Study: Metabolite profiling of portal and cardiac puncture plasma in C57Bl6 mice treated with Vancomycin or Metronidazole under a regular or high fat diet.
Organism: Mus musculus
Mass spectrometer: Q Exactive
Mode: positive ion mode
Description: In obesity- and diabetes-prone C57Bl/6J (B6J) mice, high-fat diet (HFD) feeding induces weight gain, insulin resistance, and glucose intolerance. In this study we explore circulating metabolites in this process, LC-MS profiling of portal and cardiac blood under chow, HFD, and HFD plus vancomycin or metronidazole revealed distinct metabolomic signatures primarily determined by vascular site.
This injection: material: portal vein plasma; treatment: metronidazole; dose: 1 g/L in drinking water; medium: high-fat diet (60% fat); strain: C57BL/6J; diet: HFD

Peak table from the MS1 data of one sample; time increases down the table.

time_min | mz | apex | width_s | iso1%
1.63 | 430.313 | 8.2e5 | 3 | 25
1.63 | 790.524 | 5.1e5 | 3 | 48
1.63 | 512.283 | 4.2e5 | 2 | 28
1.63 | 204.086 | 3.6e5 | 6 | -
1.63 | 413.287 | 3.4e5 | 4 | 27
1.63 | 618.416 | 2.3e5 | 5 | 40
1.63 | 489.209 | 2.1e5 | 3 | 32
1.63 | 313.141 | 2.0e5 | 3 | -
1.63 | 695.392 | 1.9e5 | 2 | -
1.63 | 345.254 | 1.7e5 | 3 | -
1.63 | 502.334 | 9.6e5 | 5 | 32
1.63 | 404.298 | 8.5e5 | 3 | 26
1.63 | 556.271 | 7.2e5 | 3 | 29
1.63 | 704.452 | 5.9e5 | 4 | 42
1.63 | 279.157 | 5.0e5 | 4 | 21
1.63 | 590.387 | 4.0e5 | 4 | 48
1.63 | 387.272 | 3.4e5 | 3 | -
1.63 | 532.381 | 2.7e5 | 4 | 42
1.63 | 205.085 | 1.8e5 | 4 | -
1.63 | 467.225 | 1.7e5 | 3 | -
1.64 | 163.074 | 1.8e6 | 3 | 10
1.64 | 343.152 | 8.2e5 | 3 | 20
1.64 | 516.350 | 5.3e5 | 6 | -
1.64 | 416.298 | 3.2e5 | 3 | 31
1.64 | 414.225 | 3.2e5 | 3 | 28
1.64 | 716.452 | 2.9e5 | 3 | 51
1.64 | 490.371 | 2.3e5 | 4 | -
1.64 | 395.204 | 1.9e5 | 3 | -
1.64 | 321.164 | 6.5e5 | 3 | 15
1.64 | 269.098 | 3.7e5 | 3 | 22
1.64 | 281.246 | 3.5e5 | 6 | 21
1.64 | 702.437 | 2.0e5 | 3 | -
1.64 | 474.339 | 1.8e5 | 5 | -
1.64 | 358.292 | 1.8e5 | 4 | -
1.65 | 531.405 | 2.1e6 | 4 | 35
1.65 | 690.436 | 1.6e6 | 3 | 39
1.65 | 164.033 | 6.2e5 | 2 | -
1.65 | 299.256 | 5.4e5 | 5 | 20
1.65 | 445.365 | 5.0e5 | 7 | 27
1.65 | 199.168 | 5.0e5 | 5 | -
1.65 | 116.052 | 4.2e5 | 4 | -
1.65 | 402.282 | 4.0e5 | 3 | -
1.65 | 330.261 | 3.5e5 | 7 | -
1.65 | 297.240 | 3.4e5 | 5 | 19
1.65 | 360.178 | 3.2e5 | 3 | -
1.65 | 688.421 | 2.8e5 | 4 | 44
1.65 | 171.137 | 2.2e5 | 5 | -
1.65 | 446.236 | 2.2e5 | 3 | -
1.65 | 353.136 | 1.8e5 | 3 | -
1.65 | 316.246 | 1.8e5 | 3 | -
1.65 | 469.386 | 1.7e5 | 5 | -
1.65 | 776.508 | 2.0e6 | 3 | 45
1.65 | 446.307 | 1.2e6 | 6 | -
1.65 | 662.406 | 1.0e6 | 3 | 40
1.65 | 676.421 | 9.1e5 | 3 | 37
1.65 | 748.477 | 6.8e5 | 3 | 48
1.65 | 504.351 | 6.0e5 | 5 | 30
1.65 | 762.493 | 5.7e5 | 3 | 43
1.65 | 390.282 | 4.6e5 | 3 | -
1.65 | 227.199 | 4.6e5 | 7 | 17
1.65 | 443.309 | 4.5e5 | 3 | 27
1.65 | 442.168 | 4.3e5 | 3 | 23
1.65 | 376.267 | 4.0e5 | 4 | -
1.65 | 373.256 | 3.7e5 | 4 | -
1.65 | 264.052 | 3.5e5 | 3 | -
1.65 | 184.096 | 3.3e5 | 3 | -
1.65 | 604.402 | 2.8e5 | 4 | 36
1.65 | 562.356 | 2.7e5 | 4 | 40
1.65 | 576.371 | 2.7e5 | 5 | 37
1.65 | 225.184 | 2.6e5 | 5 | -
1.65 | 269.246 | 2.3e5 | 4 | -
1.65 | 521.418 | 2.2e5 | 5 | -
1.65 | 476.355 | 2.1e5 | 5 | -
1.65 | 504.278 | 2.1e5 | 3 | -
1.65 | 263.126 | 1.7e5 | 7 | -
1.65 | 283.142 | 1.7e5 | 4 | -
1.66 | 359.240 | 3.5e5 | 3 | -
1.66 | 429.283 | 2.1e5 | 9 | -
1.66 | 734.271 | 1.8e5 | 5 | -
1.66 | 674.405 | 1.7e5 | 4 | -
1.66 | 223.168 | 7.5e5 | 5 | 17
1.66 | 578.256 | 3.4e5 | 4 | 37
1.66 | 250.986 | 1.9e5 | 5 | -
1.66 | 197.153 | 1.6e5 | 4 | -
1.66 | 648.390 | 5.5e5 | 4 | 38
1.66 | 559.380 | 4.0e5 | 4 | 42
1.66 | 447.311 | 2.9e5 | 7 | -
1.66 | 604.438 | 2.6e5 | 4 | -
1.66 | 734.462 | 2.5e5 | 4 | 48
1.66 | 487.324 | 2.4e5 | 3 | -
1.66 | 251.199 | 2.2e5 | 6 | -
1.66 | 495.290 | 1.8e5 | 3 | -
1.66 | 460.323 | 1.7e5 | 7 | -
1.67 | 221.152 | 6.9e5 | 4 | 15
1.67 | 692.619 | 3.2e5 | 4 | -
1.67 | 455.297 | 2.9e5 | 3 | -
1.67 | 541.370 | 2.0e5 | 3 | -
1.67 | 548.341 | 1.7e5 | 3 | -
1.67 | 490.335 | 2.1e6 | 4 | 29
1.67 | 473.308 | 1.2e6 | 3 | -
1.67 | 590.422 | 3.5e5 | 5 | -
1.67 | 285.092 | 2.5e5 | 4 | -
1.67 | 165.090 | 2.3e5 | 3 | -
1.67 | 481.274 | 2.1e5 | 3 | -
1.67 | 720.446 | 2.0e5 | 4 | -
1.68 | 476.319 | 2.1e6 | 4 | 25
1.68 | 459.292 | 1.5e6 | 3 | -
1.68 | 502.241 | 9.7e5 | 4 | 28
1.68 | 223.987 | 8.1e5 | 5 | -
1.68 | 666.613 | 6.4e5 | 4 | 54
1.68 | 634.375 | 4.9e5 | 4 | 42
1.68 | 161.132 | 3.2e5 | 3 | -
1.68 | 135.116 | 2.9e5 | 3 | -
1.68 | 614.239 | 2.6e5 | 4 | 44
1.68 | 383.328 | 2.3e5 | 6 | -
1.68 | 385.344 | 1.9e5 | 4 | -
1.68 | 581.362 | 1.8e5 | 2 | -
1.68 | 460.267 | 1.7e5 | 2 | -
1.68 | 555.337 | 1.6e5 | 4 | -
1.68 | 562.391 | 1.8e6 | 4 | 35
1.68 | 545.366 | 5.0e5 | 4 | -
1.68 | 326.148 | 2.2e5 | 2 | -
1.68 | 243.209 | 2.1e5 | 2 | -
1.68 | 569.305 | 1.9e5 | 3 | -
1.69 | 467.259 | 1.7e6 | 3 | 25
1.69 | 634.447 | 7.4e5 | 4 | 37
1.69 | 392.285 | 5.9e5 | 3 | -
1.69 | 441.282 | 3.9e5 | 4 | 27
1.69 | 502.262 | 2.2e5 | 6 | -
1.69 | 355.261 | 3.9e5 | 2 | 29
1.69 | 432.292 | 2.4e5 | 10 | -
1.69 | 527.354 | 2.3e5 | 3 | -
1.69 | 567.346 | 2.1e5 | 3 | -
1.70 | 334.220 | 1.3e6 | 5 | 20
1.70 | 432.265 | 5.4e5 | 2 | -
1.70 | 86.096 | 4.7e5 | 3 | -
1.70 | 413.214 | 3.5e5 | 7 | -
1.70 | 606.344 | 2.2e5 | 4 | -
1.70 | 353.245 | 2.2e6 | 3 | 28
1.70 | 391.282 | 2.2e6 | 3 | -
1.70 | 373.271 | 1.3e6 | 3 | 31
1.70 | 396.239 | 1.0e6 | 2 | 19
1.70 | 320.204 | 3.7e5 | 5 | -
1.70 | 620.359 | 3.1e5 | 4 | -
1.70 | 325.250 | 2.3e5 | 3 | -
1.71 | 317.194 | 1.3e6 | 5 | 16
1.71 | 413.250 | 1.0e6 | 3 | 24
1.71 | 539.316 | 5.5e5 | 3 | 34
1.71 | 394.223 | 5.4e5 | 4 | -
1.71 | 453.243 | 3.1e5 | 3 | -
1.71 | 180.101 | 2.8e5 | 4 | -
1.71 | 449.146 | 2.6e5 | 4 | -
1.71 | 499.323 | 9.9e5 | 4 | 31
1.71 | 646.535 | 9.8e5 | 3 | 35
1.71 | 418.276 | 4.7e5 | 7 | -
1.71 | 678.399 | 1.9e5 | 3 | -
1.71 | 488.319 | 2.2e6 | 4 | 29
1.71 | 517.334 | 1.5e6 | 4 | -
1.71 | 448.324 | 6.1e5 | 4 | 30
1.71 | 362.251 | 4.3e5 | 6 | 27
1.71 | 546.360 | 4.3e5 | 5 | -
1.71 | 303.178 | 2.8e5 | 6 | -
1.71 | 522.235 | 2.3e5 | 3 | -
1.71 | 345.261 | 1.8e5 | 3 | -
1.71 | 335.234 | 1.7e5 | 3 | -
1.72 | 474.303 | 1.7e6 | 5 | 30
1.72 | 399.235 | 1.5e6 | 3 | 23
1.72 | 439.227 | 7.9e5 | 3 | 28
1.72 | 294.152 | 2.4e5 | 5 | -
1.72 | 606.417 | 1.4e6 | 4 | 34
1.72 | 458.272 | 1.2e6 | 3 | 25
1.72 | 465.243 | 1.1e6 | 4 | 26
1.72 | 511.285 | 1.1e6 | 3 | 31
1.72 | 306.189 | 8.1e5 | 4 | -
1.72 | 490.306 | 8.0e5 | 2 | -
1.72 | 345.225 | 5.5e5 | 8 | -
1.72 | 451.228 | 5.3e5 | 3 | -
1.72 | 313.235 | 4.5e5 | 6 | -
1.72 | 620.432 | 1.9e5 | 4 | -
1.73 | 277.126 | 1.2e6 | 4 | 11
1.73 | 315.132 | 6.7e5 | 6 | -
1.73 | 203.090 | 3.3e5 | 5 | -
1.73 | 399.271 | 3.1e5 | 4 | -
1.73 | 571.380 | 2.1e5 | 3 | -
1.73 | 219.194 | 2.0e5 | 4 | -
1.73 | 233.152 | 1.9e5 | 3 | -
1.73 | 501.303 | 1.8e5 | 2 | -
1.73 | 301.153 | 1.8e5 | 4 | -
1.73 | 417.282 | 9.0e5 | 5 | -
1.73 | 385.219 | 8.7e5 | 3 | 23
1.73 | 431.297 | 7.4e5 | 5 | -
1.73 | 348.235 | 3.7e5 | 7 | -
1.73 | 331.209 | 3.4e5 | 7 | -
1.73 | 655.271 | 2.4e5 | 4 | -
1.73 | 541.275 | 2.4e5 | 3 | -
1.74 | 489.303 | 2.8e6 | 3 | -
1.74 | 471.292 | 2.4e6 | 3 | 24
1.74 | 518.331 | 6.8e5 | 5 | 42
1.74 | 437.212 | 6.3e5 | 5 | 31
1.74 | 425.212 | 4.0e5 | 3 | -
1.74 | 411.234 | 3.8e5 | 4 | -
1.74 | 592.402 | 2.4e5 | 2 | -
1.74 | 120.044 | 2.0e5 | 4 | -
1.74 | 646.608 | 1.8e5 | 2 | -
1.74 | 256.189 | 2.3e6 | 4 | -
1.74 | 497.269 | 1.6e6 | 4 | 28
1.74 | 317.230 | 1.2e6 | 4 | 20
1.74 | 648.624 | 1.0e6 | 3 | 41
1.74 | 371.204 | 4.8e5 | 4 | -
1.74 | 238.179 | 4.4e5 | 3 | -
1.74 | 273.215 | 4.3e5 | 2 | -
1.74 | 331.245 | 3.9e5 | 5 | -
1.74 | 636.624 | 2.7e5 | 3 | 53
1.74 | 157.049 | 2.3e5 | 4 | -
1.74 | 289.163 | 2.3e5 | 4 | -
1.74 | 647.153 | 2.1e5 | 3 | -
1.74 | 634.608 | 1.9e5 | 2 | -
1.75 | 360.235 | 2.1e6 | 5 | 18
1.75 | 403.266 | 7.9e5 | 4 | -
1.75 | 385.256 | 5.8e5 | 3 | -
1.75 | 129.090 | 4.8e5 | 6 | -
1.75 | 650.640 | 4.6e5 | 3 | 54
1.75 | 388.157 | 4.5e5 | 6 | -
1.75 | 620.593 | 4.0e5 | 3 | -
1.75 | 302.230 | 3.9e5 | 7 | -
1.75 | 372.153 | 3.8e5 | 2 | -
1.75 | 604.598 | 3.6e5 | 2 | 35
1.75 | 397.219 | 3.2e5 | 5 | -
1.75 | 157.121 | 3.0e5 | 5 | -
1.75 | 630.613 | 2.3e5 | 3 | -
1.75 | 113.059 | 2.3e5 | 5 | -
1.75 | 230.174 | 2.2e5 | 5 | -
1.75 | 138.054 | 2.0e5 | 2 | -
1.75 | 543.350 | 1.7e5 | 2 | -
1.75 | 461.272 | 1.9e6 | 3 | 21
1.75 | 267.170 | 1.9e6 | 3 | 14
1.75 | 622.608 | 1.0e6 | 2 | 44
1.75 | 299.219 | 9.3e5 | 4 | 18
1.75 | 371.240 | 8.4e5 | 3 | -
1.75 | 375.199 | 7.9e5 | 3 | -
1.75 | 239.090 | 7.8e5 | 4 | -
1.75 | 156.137 | 7.7e5 | 4 | -
1.75 | 411.196 | 3.9e5 | 3 | -
1.75 | 419.178 | 3.3e5 | 6 | -
1.75 | 287.220 | 2.9e5 | 4 | -
1.75 | 374.251 | 2.8e5 | 6 | -
1.75 | 385.292 | 2.7e5 | 2 | -
1.75 | 288.215 | 2.4e5 | 7 | -
1.75 | 265.178 | 2.2e5 | 8 | -
1.75 | 383.203 | 1.8e5 | 4 | -
1.75 | 270.204 | 1.8e5 | 3 | -
1.75 | 292.173 | 1.8e5 | 2 | -
1.76 | 346.220 | 1.5e6 | 4 | 17
1.76 | 392.225 | 1.4e6 | 3 | 23
1.76 | 406.277 | 1.1e6 | 3 | 20
1.76 | 256.116 | 1.0e6 | 4 | -
1.76 | 420.293 | 8.7e5 | 3 | 30
1.76 | 578.386 | 7.5e5 | 3 | 35
1.76 | 378.209 | 6.7e5 | 3 | -
1.76 | 357.225 | 6.6e5 | 4 | -
1.76 | 378.246 | 4.8e5 | 4 | -
1.76 | 425.250 | 4.8e5 | 5 | -
1.76 | 423.196 | 3.9e5 | 6 | -
1.76 | 211.108 | 3.5e5 | 3 | -
1.76 | 255.194 | 3.4e5 | 5 | -
1.76 | 265.102 | 3.3e5 | 3 | -
1.76 | 174.148 | 3.1e5 | 3 | -
1.76 | 388.266 | 3.1e5 | 4 | -
1.76 | 217.142 | 3.0e5 | 4 | -
1.76 | 339.214 | 2.4e5 | 2 | -
1.76 | 401.339 | 2.2e5 | 2 | -
1.76 | 102.091 | 2.1e5 | 3 | -
1.76 | 594.578 | 2.0e5 | 2 | -
1.76 | 235.168 | 1.8e5 | 2 | -
1.76 | 553.237 | 1.8e5 | 2 | -
1.76 | 397.181 | 1.7e5 | 1 | -
1.76 | 432.189 | 2.0e6 | 3 | 36
1.76 | 389.287 | 1.5e6 | 3 | 18
1.76 | 371.276 | 1.3e6 | 3 | 23
1.76 | 178.085 | 1.2e6 | 3 | -
1.76 | 483.253 | 1.2e6 | 3 | -
1.76 | 232.153 | 8.6e5 | 5 | -
1.76 | 364.230 | 8.1e5 | 3 | 23
1.76 | 246.168 | 7.7e5 | 5 | -
1.76 | 430.240 | 7.7e5 | 5 | 30
1.76 | 389.251 | 6.5e5 | 3 | -
1.76 | 341.230 | 4.9e5 | 6 | -
1.76 | 361.183 | 4.9e5 | 3 | -
1.76 | 279.111 | 4.6e5 | 3 | -
1.76 | 253.178 | 4.3e5 | 4 | -
1.76 | 242.174 | 4.0e5 | 4 | -
1.76 | 361.219 | 3.3e5 | 6 | -
1.76 | 309.204 | 3.2e5 | 4 | -
1.76 | 269.209 | 2.4e5 | 7 | -
1.76 | 263.162 | 2.3e5 | 5 | -
1.76 | 307.188 | 2.0e5 | 2 | -
1.76 | 491.305 | 1.9e5 | 3 | -
1.76 | 357.188 | 1.9e5 | 2 | -
1.76 | 415.265 | 1.8e5 | 6 | -
1.76 | 123.116 | 1.8e5 | 4 | -
1.76 | 316.181 | 1.7e5 | 2 | -
1.76 | 447.256 | 1.5e6 | 3 | 21
1.76 | 329.193 | 8.1e5 | 5 | 26
1.76 | 272.184 | 4.4e5 | 5 | -
1.76 | 347.204 | 3.9e5 | 3 | -
1.76 | 195.137 | 3.6e5 | 6 | -
1.76 | 210.111 | 3.1e5 | 4 | -
1.76 | 416.224 | 2.7e5 | 2 | -
1.76 | 170.117 | 1.9e5 | 3 | -
1.77 | 329.147 | 1.9e6 | 5 | 20
1.77 | 218.137 | 1.8e6 | 6 | 12
1.77 | 332.204 | 1.7e6 | 3 | 15
1.77 | 357.261 | 1.5e6 | 3 | 22
1.77 | 469.238 | 1.1e6 | 4 | 28
1.77 | 392.261 | 6.6e5 | 3 | -
1.77 | 375.235 | 5.6e5 | 4 | -
1.77 | 333.188 | 4.6e5 | 3 | -
1.77 | 325.198 | 4.4e5 | 4 | -
1.77 | 207.137 | 4.3e5 | 7 | -
1.77 | 203.127 | 4.0e5 | 5 | -
1.77 | 311.219 | 3.3e5 | 5 | -
1.77 | 441.245 | 2.4e5 | 5 | -
1.77 | 121.100 | 2.3e5 | 4 | -
1.77 | 101.059 | 2.3e5 | 5 | -
1.77 | 277.218 | 2.1e5 | 2 | -
1.77 | 405.163 | 2.1e5 | 3 | -
1.77 | 454.170 | 2.0e5 | 4 | -
1.77 | 375.271 | 1.7e6 | 3 | 20
1.77 | 315.178 | 1.3e6 | 4 | -
1.77 | 390.209 | 1.2e6 | 3 | 22
1.77 | 304.173 | 1.1e6 | 5 | -
1.77 | 350.215 | 9.2e5 | 3 | -
1.77 | 318.189 | 9.0e5 | 4 | -
1.77 | 358.219 | 8.8e5 | 5 | 19
1.77 | 273.204 | 8.7e5 | 4 | -
1.77 | 327.214 | 7.6e5 | 5 | 26
1.77 | 301.162 | 6.9e5 | 5 | -
1.77 | 287.147 | 5.9e5 | 6 | -
1.77 | 311.182 | 5.3e5 | 5 | -
1.77 | 132.044 | 5.2e5 | 5 | -
1.77 | 242.181 | 4.0e5 | 4 | -
1.77 | 306.225 | 3.5e5 | 4 | -
1.77 | 152.106 | 3.4e5 | 3 | -
1.77 | 115.075 | 3.3e5 | 3 | -
1.77 | 666.634 | 3.2e5 | 2 | -
1.77 | 284.183 | 2.9e5 | 6 | -
1.77 | 364.194 | 2.4e5 | 3 | -
1.77 | 124.111 | 2.2e5 | 4 | -
1.77 | 348.162 | 1.9e5 | 2 | -
1.77 | 325.235 | 1.8e5 | 2 | -
1.77 | 281.127 | 1.7e5 | 1 | -
1.78 | 228.158 | 8.9e5 | 4 | -
1.78 | 631.235 | 5.1e5 | 4 | -
1.78 | 210.148 | 4.6e5 | 4 | -
1.78 | 298.199 | 2.8e5 | 5 | -
1.78 | 406.313 | 1.5e6 | 4 | 29
1.78 | 295.188 | 5.3e5 | 5 | -
1.78 | 404.260 | 4.1e5 | 7 | -
1.78 | 216.158 | 3.1e5 | 5 | -
1.78 | 347.157 | 3.0e5 | 3 | -
1.78 | 510.221 | 2.9e5 | 2 | -
1.78 | 290.157 | 2.7e5 | 5 | -
1.78 | 330.224 | 1.8e5 | 7 | -
1.78 | 304.246 | 1.6e5 | 2 | -
1.79 | 241.178 | 2.5e6 | 5 | -
1.79 | 415.229 | 2.2e6 | 5 | 17
1.79 | 239.163 | 1.8e6 | 5 | 15
1.79 | 269.127 | 1.7e6 | 6 | -
1.79 | 276.215 | 1.4e6 | 4 | -
1.79 | 437.255 | 6.7e5 | 3 | -
1.79 | 641.255 | 6.3e5 | 6 | 44
1.79 | 538.516 | 6.3e5 | 3 | -
1.79 | 97.101 | 5.8e5 | 3 | -
1.79 | 173.116 | 5.6e5 | 4 | -
1.79 | 419.225 | 5.3e5 | 3 | -
1.79 | 185.127 | 3.6e5 | 2 | -
1.79 | 508.309 | 3.5e5 | 4 | -
1.79 | 249.147 | 3.2e5 | 9 | -
1.79 | 336.199 | 3.1e5 | 3 | -
1.79 | 83.085 | 3.0e5 | 2 | -
1.79 | 387.235 | 2.6e5 | 4 | -
1.79 | 520.506 | 2.6e5 | 2 | -
1.79 | 402.208 | 2.5e5 | 4 | -
1.79 | 293.172 | 2.2e5 | 7 | -
1.79 | 401.214 | 2.0e6 | 5 | 21
1.79 | 313.198 | 1.5e6 | 7 | 21
1.79 | 155.106 | 1.1e6 | 13 | -
1.79 | 109.101 | 7.1e5 | 6 | -
1.79 | 320.240 | 6.9e5 | 4 | -
1.79 | 221.116 | 6.3e5 | 3 | -
1.79 | 274.199 | 5.9e5 | 9 | -
1.79 | 376.194 | 5.8e5 | 3 | -
1.79 | 143.106 | 4.5e5 | 3 | -
1.79 | 508.205 | 3.7e5 | 5 | -
1.79 | 274.164 | 3.7e5 | 9 | -
1.79 | 226.106 | 3.6e5 | 3 | -
1.79 | 268.153 | 3.6e5 | 5 | -
1.79 | 139.111 | 3.4e5 | 6 | -
1.79 | 373.219 | 3.3e5 | 5 | -
1.79 | 286.199 | 2.7e5 | 8 | -
